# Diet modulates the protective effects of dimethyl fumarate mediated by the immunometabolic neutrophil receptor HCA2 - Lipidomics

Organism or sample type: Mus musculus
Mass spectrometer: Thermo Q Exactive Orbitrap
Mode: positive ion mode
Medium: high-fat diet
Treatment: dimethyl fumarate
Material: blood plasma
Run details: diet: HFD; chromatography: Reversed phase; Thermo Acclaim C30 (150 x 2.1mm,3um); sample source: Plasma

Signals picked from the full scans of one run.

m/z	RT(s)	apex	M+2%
804.590	766	6.1e5	-
1454.122	766	5.9e5	-
1417.115	766	3.7e5	-
1132.231	766	3.0e5	-
820.620	769	9.0e6	-
781.621	769	8.2e6	12
1377.090	769	8.0e6	41
852.570	769	4.2e6	-
804.626	769	2.8e6	-
842.604	769	1.8e6	-
313.273	769	1.7e6	-
631.470	769	1.6e6	-
780.590	769	1.4e6	-
1524.193	769	1.1e6	-
1388.115	769	1.0e6	-
725.511	769	7.9e5	-
728.560	772	1.0e7	18
1234.018	772	6.5e6	-
716.596	772	3.4e6	-
960.706	772	3.1e6	-
657.485	772	2.0e6	-
750.540	772	1.3e6	-
1400.145	772	9.2e5	-
869.563	772	9.1e5	-
1155.728	772	8.0e5	-
762.695	772	6.6e5	-
738.576	772	6.5e5	-
1428.106	772	4.8e5	-
1156.227	772	4.6e5	-
805.556	772	3.7e5	-
866.587	772	3.1e5	-
613.556	774	6.8e6	10
1550.209	774	6.5e6	49
619.530	774	6.3e6	-
337.273	774	2.8e6	-
1516.168	774	2.7e6	49
872.613	774	2.5e6	22
966.696	774	2.5e6	-
776.556	774	2.1e6	-
339.289	774	1.9e6	-
751.524	774	1.7e6	-
797.589	774	1.5e6	-
1413.125	774	1.5e6	-
796.584	774	1.3e6	-
1546.178	774	1.2e6	-
874.670	774	1.0e6	-
1538.152	774	9.8e5	-
1456.138	774	8.5e5	-
1191.393	774	8.2e5	-
664.589	774	7.2e5	-
1608.228	774	4.5e5	-
798.092	774	3.5e5	-
1452.174	778	5.9e6	-
826.572	778	5.5e6	19
1542.184	778	4.4e6	45
1572.192	778	3.7e6	59
1560.231	778	1.9e6	-
1564.159	778	1.6e6	-
1582.212	778	1.4e6	79
847.665	778	1.3e6	-
1626.234	778	1.3e6	42
1638.240	778	1.3e6	-
789.718	778	1.0e6	-
810.678	778	8.9e5	-
1588.228	778	8.8e5	-
1203.419	778	7.6e5	-
1643.728	778	6.7e5	-
1600.287	782	8.0e6	-
826.631	782	7.5e6	19
1215.932	782	4.3e6	-
1204.403	782	4.1e6	-
1610.237	782	2.8e6	-
1666.194	782	2.5e6	61
990.704	782	2.2e6	-
1689.247	782	1.7e6	79
1227.456	782	1.6e6	-
1261.954	782	1.6e6	-
822.125	782	1.6e6	-
811.100	782	1.5e6	-
849.621	782	1.5e6	-
1249.926	782	1.3e6	-
799.607	782	1.1e6	-
1238.398	782	1.0e6	-
892.604	782	9.6e5	-
1262.452	782	9.5e5	-
1595.248	782	8.8e5	-
1245.913	782	8.4e5	-
1526.198	782	8.1e5	-
789.739	782	6.7e5	-
1258.923	782	5.6e5	-
1664.231	782	5.3e5	-
1306.888	782	4.5e5	-
846.672	782	4.0e5	-
1646.220	782	4.0e5	-
901.638	785	4.9e6	16
742.612	785	3.1e6	-
1644.318	785	2.4e6	48
895.577	785	1.9e6	16
868.556	785	1.0e6	-
1283.917	785	9.1e5	-
1272.892	785	5.9e5	-
918.626	785	5.5e5	-
660.558	785	5.4e5	-
870.563	785	4.4e5	-
915.655	785	4.0e5	-
960.595	785	3.8e5	-
856.625	785	3.3e5	-
891.608	785	3.2e5	-
946.574	788	2.3e6	-
969.626	788	1.2e6	-
1014.563	788	1.1e6	-
1037.612	788	6.8e5	-
1105.604	788	3.7e5	-
963.567	788	3.5e5	-
886.630	792	2.0e6	16
1480.140	792	1.2e6	-
984.707	792	1.2e6	-
1082.550	792	6.3e5	-
803.663	792	5.4e5	-
665.513	792	4.9e5	-
651.536	792	3.7e5	-
1028.581	792	3.3e5	-
954.617	792	3.2e5	-
898.690	792	2.3e5	-
877.576	792	2.3e5	-
691.529	794	3.2e6	13
1482.906	794	1.6e6	52
686.574	794	1.5e6	-
1504.888	794	1.1e6	50
1189.792	794	9.5e5	-
1499.934	794	7.7e5	87
1624.219	794	7.3e5	-
1167.812	794	7.1e5	-
669.546	794	6.0e5	-
663.575	794	4.2e5	-
1455.135	794	3.4e5	-
627.538	794	3.1e5	-
806.635	794	2.8e5	-
1647.281	794	2.4e5	-
730.576	798	9.7e6	12
589.556	798	3.8e6	9
752.558	798	2.1e6	-
929.734	798	1.1e6	-
734.607	798	8.8e5	-
774.541	798	8.7e5	-
853.592	798	3.3e5	-
842.527	798	3.2e5	-
910.514	798	2.7e5	-
922.595	798	2.6e5	-
1588.163	798	2.4e5	-
645.547	798	2.4e5	-
778.577	801	8.4e6	12
844.619	801	3.5e6	-
778.619	801	2.9e6	-
1398.149	801	2.9e6	38
875.624	801	2.7e6	8
698.256	801	2.6e6	45
1395.189	801	2.1e6	32
1424.165	801	2.0e6	48
928.602	801	1.5e6	25
800.559	801	1.4e6	-
738.625	801	1.4e6	-
968.712	801	1.1e6	29
756.636	801	1.1e6	-
1448.167	801	9.2e5	48
1422.210	801	7.0e5	-
991.707	801	6.2e5	-
1229.063	801	6.1e5	-
1010.722	801	5.1e5	-
576.572	801	3.7e5	-
1079.587	801	3.4e5	-
996.591	801	3.0e5	-
1373.139	801	2.7e5	-
756.555	801	2.6e5	-
912.607	801	2.4e5	-
830.570	801	2.3e5	-
805.559	801	2.2e5	-
605.585	805	6.5e6	7
609.535	805	3.6e6	-
798.638	805	3.2e6	-
626.515	805	1.8e6	-
569.542	805	9.5e5	-
346.333	805	9.0e5	-
633.616	805	7.9e5	-
299.258	805	7.0e5	-
900.685	805	6.7e5	-
943.613	805	6.7e5	-
760.623	805	5.6e5	-
678.529	805	5.6e5	-
837.684	805	5.4e5	-
1011.599	805	4.6e5	-
865.594	805	2.7e5	-
803.612	805	2.3e5	-
773.592	805	1.9e5	-
746.572	808	5.5e6	-
667.529	808	2.8e6	11
780.629	808	2.6e6	-
605.552	808	2.6e6	10
768.553	808	1.2e6	-
662.574	808	5.9e5	-
